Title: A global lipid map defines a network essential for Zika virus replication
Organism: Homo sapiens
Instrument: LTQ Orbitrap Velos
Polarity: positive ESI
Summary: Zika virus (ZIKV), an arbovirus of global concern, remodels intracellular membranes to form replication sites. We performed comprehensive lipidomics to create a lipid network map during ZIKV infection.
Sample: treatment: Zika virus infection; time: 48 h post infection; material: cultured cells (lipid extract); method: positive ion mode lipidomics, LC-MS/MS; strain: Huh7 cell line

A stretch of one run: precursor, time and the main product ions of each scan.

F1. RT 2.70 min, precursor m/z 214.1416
197.038 100
196.145 47
184.939 27
185.956 21
113.111 15
161.112 15
158.098 12
179.107 10
180.036 5

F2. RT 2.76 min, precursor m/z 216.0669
216.067 100
128.014 2
157.026 1
132.048 1

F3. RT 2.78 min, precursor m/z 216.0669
198.255 100
156.203 20
128.158 18
85.094 11
114.090 9
129.028 9
149.042 7
175.113 6
199.188 5

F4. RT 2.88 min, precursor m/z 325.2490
290.218 100
308.236 64
307.270 36
272.237 25
273.212 19
291.212 12
255.161 8
171.140 5
262.305 4

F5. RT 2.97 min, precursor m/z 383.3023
325.258 100
351.137 30
365.318 11
300.948 10
366.333 6

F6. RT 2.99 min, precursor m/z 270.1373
253.188 100
252.228 70
235.263 44
120.144 37
187.236 32
209.136 27
213.154 15
88.085 13
184.929 13
210.202 9
131.034 7
100.919 7
182.158 6
113.074 6

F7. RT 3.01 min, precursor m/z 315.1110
297.209 100
298.048 55
255.950 31
230.845 30
121.133 27
283.191 26
257.225 25
259.200 24
269.185 20
186.796 19
207.192 17
229.959 17
279.169 15
273.058 15

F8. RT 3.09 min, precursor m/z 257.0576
159.154 100
239.258 46
142.871 31
240.169 23
144.065 13
213.142 12
214.914 12
238.235 10
168.141 10
195.173 9
173.016 8
210.224 8
141.170 7
197.044 6

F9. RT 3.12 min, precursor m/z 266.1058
181.083 100
249.043 92
166.142 86
207.187 73
248.256 45
154.081 41
206.207 38
208.180 33
176.122 33
152.201 24
231.132 22
86.116 20
144.893 19
107.989 14

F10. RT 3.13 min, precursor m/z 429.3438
290.212 100
307.238 60
273.185 50
98.984 45
272.201 39
339.265 23
341.018 20
128.953 18
255.175 18
371.163 17
359.029 14
208.953 13
178.123 8
262.218 7

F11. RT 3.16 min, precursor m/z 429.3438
339.198 100
397.246 78
307.192 14
365.226 13

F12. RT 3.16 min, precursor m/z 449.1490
393.086 100
337.024 53
449.147 19
128.953 15
260.992 13

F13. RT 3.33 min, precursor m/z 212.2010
194.166 100
86.093 43
154.181 34
126.150 18
152.123 18
123.158 17
167.189 13
134.928 12
195.200 11
149.028 8
107.062 6
170.073 6
176.145 5
146.068 5

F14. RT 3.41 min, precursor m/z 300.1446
282.252 100
283.145 77
194.090 44
211.227 20
240.150 19
136.081 18
229.111 14
241.029 14
246.078 12
265.001 12
256.147 11
214.918 10
245.031 9
158.185 9

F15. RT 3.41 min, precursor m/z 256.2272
194.009 100
256.227 19
143.143 6
238.217 5

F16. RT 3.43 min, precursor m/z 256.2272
194.042 100
143.136 23
195.194 8

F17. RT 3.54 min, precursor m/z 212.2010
153.136 100
194.134 46
154.145 24
179.100 18
152.148 18
140.049 13
127.119 8
113.133 8
138.009 6
195.146 6
123.064 5
170.179 5
170.912 4
124.062 4

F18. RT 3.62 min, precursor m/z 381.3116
364.219 100
346.228 94
363.232 74
328.230 23
329.205 20
347.159 14
210.173 8
320.890 7
311.226 7
322.263 6
337.021 5
296.791 4

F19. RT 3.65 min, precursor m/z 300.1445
283.157 100
259.154 20
282.033 19
240.265 14
255.252 14
242.929 12
217.967 11
258.092 10
211.041 9
241.949 9
240.917 8
225.096 8
218.982 7
167.939 6

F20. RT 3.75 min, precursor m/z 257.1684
239.235 100
144.138 23
161.136 23
171.161 18
142.059 15
197.242 14
159.049 11
221.157 10
194.977 10
240.202 9
229.147 9
230.900 8
152.180 7
215.001 7

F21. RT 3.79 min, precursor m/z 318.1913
301.173 100
113.023 20
300.165 11
260.018 6
258.909 4

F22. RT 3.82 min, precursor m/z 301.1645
240.231 100
128.954 90
218.864 46
274.296 25
160.057 24
237.022 24
256.068 24
97.087 22
154.136 21

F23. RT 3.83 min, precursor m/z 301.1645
283.244 100
240.277 67
284.180 29
259.192 29
245.190 25
241.210 23
165.199 15
173.192 14
242.208 12
115.095 9
217.179 9
130.148 7
243.085 7
271.323 7

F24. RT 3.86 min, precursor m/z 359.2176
300.902 100
341.205 83
342.197 75
318.947 40
301.862 35
314.975 32
172.103 20
275.138 20
300.003 18
327.184 17
299.286 16
273.963 15
316.992 14
324.196 14

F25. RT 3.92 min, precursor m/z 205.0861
149.007 100
187.095 15
163.213 12
161.155 11
188.107 9
150.946 7
147.077 4
145.903 4

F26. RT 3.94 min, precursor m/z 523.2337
465.134 100
505.038 29
438.835 28
506.185 25
479.067 19
517.656 18
461.079 17
467.379 13
481.057 12
462.837 12
441.063 12
376.913 11
497.070 11
440.409 10

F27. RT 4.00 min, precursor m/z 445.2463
429.095 100
427.346 25
386.943 15
362.919 14
360.808 11
436.713 11
384.874 9
400.839 8
389.095 8
385.991 6
428.158 5
363.994 4
344.841 4
315.122 4

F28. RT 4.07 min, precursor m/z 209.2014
149.035 100
139.012 97
191.038 86
192.022 22
167.100 18
180.216 9
132.973 8
123.103 7
163.151 5
173.106 4

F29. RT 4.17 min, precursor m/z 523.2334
465.032 100
504.946 23
463.017 20
438.788 15
511.821 15
406.990 14
496.831 12
486.853 12
440.983 11
410.316 11
475.520 10
463.740 10
506.495 8
363.254 8

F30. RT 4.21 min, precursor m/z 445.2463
429.102 100
387.117 47
427.361 21
385.011 16
428.365 14
437.104 14
363.103 11
385.943 8
408.952 6
426.461 6
405.028 4
359.058 4

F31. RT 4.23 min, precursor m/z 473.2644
417.219 100
415.043 67
455.202 29
456.168 23
357.014 17
390.981 16
412.829 15
371.121 15
387.936 12
436.958 10
416.069 10
388.822 8
425.265 8
428.453 7

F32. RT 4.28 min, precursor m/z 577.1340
519.122 100
559.274 53
517.037 49
533.052 41
518.262 34
492.993 33
560.238 33
567.527 32
495.014 22
341.203 19
515.947 18
514.031 15
478.877 14
492.049 13

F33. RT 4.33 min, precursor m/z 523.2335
465.161 100
505.176 22
440.922 14
438.367 9
479.056 8
463.056 8
438.983 6
493.141 6
481.226 6
411.266 5
410.328 5
449.200 4
425.178 4

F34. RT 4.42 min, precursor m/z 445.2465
429.136 100
427.204 19
363.025 19
387.095 16
400.877 9
436.891 8
385.025 8
427.863 7
360.960 7
386.260 6
359.355 6
389.220 5
409.265 5

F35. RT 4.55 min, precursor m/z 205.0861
149.118 100
146.946 14
107.099 12
163.068 10

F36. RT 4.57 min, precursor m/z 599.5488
487.440 100
460.423 59
486.507 12
488.416 11
348.386 7
140.141 5
461.430 5

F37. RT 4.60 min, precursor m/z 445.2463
429.075 100
387.108 33
427.267 25
363.018 19
401.106 15
361.187 7
428.166 6
299.766 6
384.799 5
405.673 5
419.035 4

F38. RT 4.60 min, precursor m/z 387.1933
331.131 100
387.193 12
175.016 11
275.068 8
231.078 8

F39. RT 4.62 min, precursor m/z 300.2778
300.278 100
140.143 29
263.733 14
291.765 2

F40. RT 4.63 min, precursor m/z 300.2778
140.057 100
263.744 72
291.973 17
141.086 8
282.354 7

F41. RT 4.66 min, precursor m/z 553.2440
495.104 100
492.976 37
494.184 22
535.165 17
471.051 17
496.038 16
508.986 15
468.945 13
541.761 10
468.100 10
544.928 10
526.960 9
413.080 8
471.922 8

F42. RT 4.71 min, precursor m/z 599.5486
487.421 100
460.427 61
486.500 13
488.497 12
461.513 9
348.294 7
140.075 6

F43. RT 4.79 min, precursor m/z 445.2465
429.031 100
362.894 19
386.840 13
385.170 13
436.762 10
360.092 10
427.155 8
404.979 7
428.154 5
400.693 5
341.103 5
360.974 5
417.415 5

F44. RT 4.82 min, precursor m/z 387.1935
331.131 100
175.016 12
387.195 12
275.068 9
128.953 8
231.079 7

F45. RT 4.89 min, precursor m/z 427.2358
269.195 100
368.984 42
344.933 41
409.253 38
129.048 27
367.036 26
342.776 22
382.403 15
408.360 13
410.202 12
315.264 11
287.222 9
370.177 9
185.078 9

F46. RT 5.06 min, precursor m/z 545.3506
485.057 100
527.234 66
487.367 64
486.727 51
501.050 44
462.968 41
460.017 37
488.154 34
468.544 34
489.191 30
499.492 27
519.975 20
513.359 19
464.027 18

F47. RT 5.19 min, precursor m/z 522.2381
449.198 100
504.561 62
505.361 39
464.046 18
503.416 18
463.148 17
337.356 14
477.947 14
478.888 13
464.854 11
466.204 11
343.297 9
389.362 9
441.127 8

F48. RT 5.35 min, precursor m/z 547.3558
530.323 100
529.228 36
362.309 34
487.059 33
538.565 21
461.992 21
491.181 20
515.236 15
465.074 15
488.361 13
476.854 13
480.293 12
502.822 12
462.987 10

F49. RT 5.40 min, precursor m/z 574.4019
507.421 100
487.301 69
556.271 49
508.186 31
557.400 20
431.216 18
514.955 17
517.082 17
503.928 17
516.205 15
530.631 14
489.086 12
428.488 12
488.240 12

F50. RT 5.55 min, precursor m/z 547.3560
530.273 100
529.043 74
487.228 41
538.493 36
502.778 23
362.214 15
462.856 14
488.384 13
459.474 12
479.275 8
462.097 8
273.707 8
517.581 7
311.026 7

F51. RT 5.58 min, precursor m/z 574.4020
487.276 100
556.462 53
515.271 40
557.352 37
431.171 25
488.918 25
462.330 22
417.267 19
511.784 17
435.374 17
517.068 14
531.112 14
444.424 13
507.308 12

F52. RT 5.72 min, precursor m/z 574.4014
487.312 100
556.512 87
515.179 24
565.351 23
462.413 21
435.314 17
524.939 17
443.023 16
492.844 15
444.424 13
557.286 13
431.345 12
516.244 12
489.314 11

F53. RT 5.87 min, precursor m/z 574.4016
487.322 100
524.848 47
557.306 35
431.288 34
556.465 26
520.668 23
516.164 17
394.350 12
518.302 12
565.856 9
493.018 8
453.328 7
486.668 7
555.809 5

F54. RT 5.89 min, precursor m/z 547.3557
530.319 100
487.301 54
529.259 50
538.403 45
488.287 41
539.007 18
462.270 13
454.808 12
432.054 12
371.093 11
444.881 8
509.346 6
295.678 5
458.377 5

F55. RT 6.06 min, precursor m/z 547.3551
487.319 100
488.351 74
530.463 43
529.389 36
394.408 16
431.209 13
384.174 13
432.492 12
515.384 11
319.364 11
364.452 10
531.153 9
538.433 9
468.802 8

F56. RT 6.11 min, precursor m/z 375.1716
319.110 100
375.173 66
263.047 48

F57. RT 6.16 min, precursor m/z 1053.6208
995.576 100
509.320 73
567.297 56
997.544 7
994.039 6

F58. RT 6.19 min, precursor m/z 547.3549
488.360 100
487.342 41
530.167 23
491.178 9
431.256 7
280.225 6
460.195 6
489.405 6
538.781 6
515.231 5

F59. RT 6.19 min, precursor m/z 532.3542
375.172 100
431.235 92
487.297 34
532.354 6

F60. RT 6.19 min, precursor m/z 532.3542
487.216 100
431.181 23
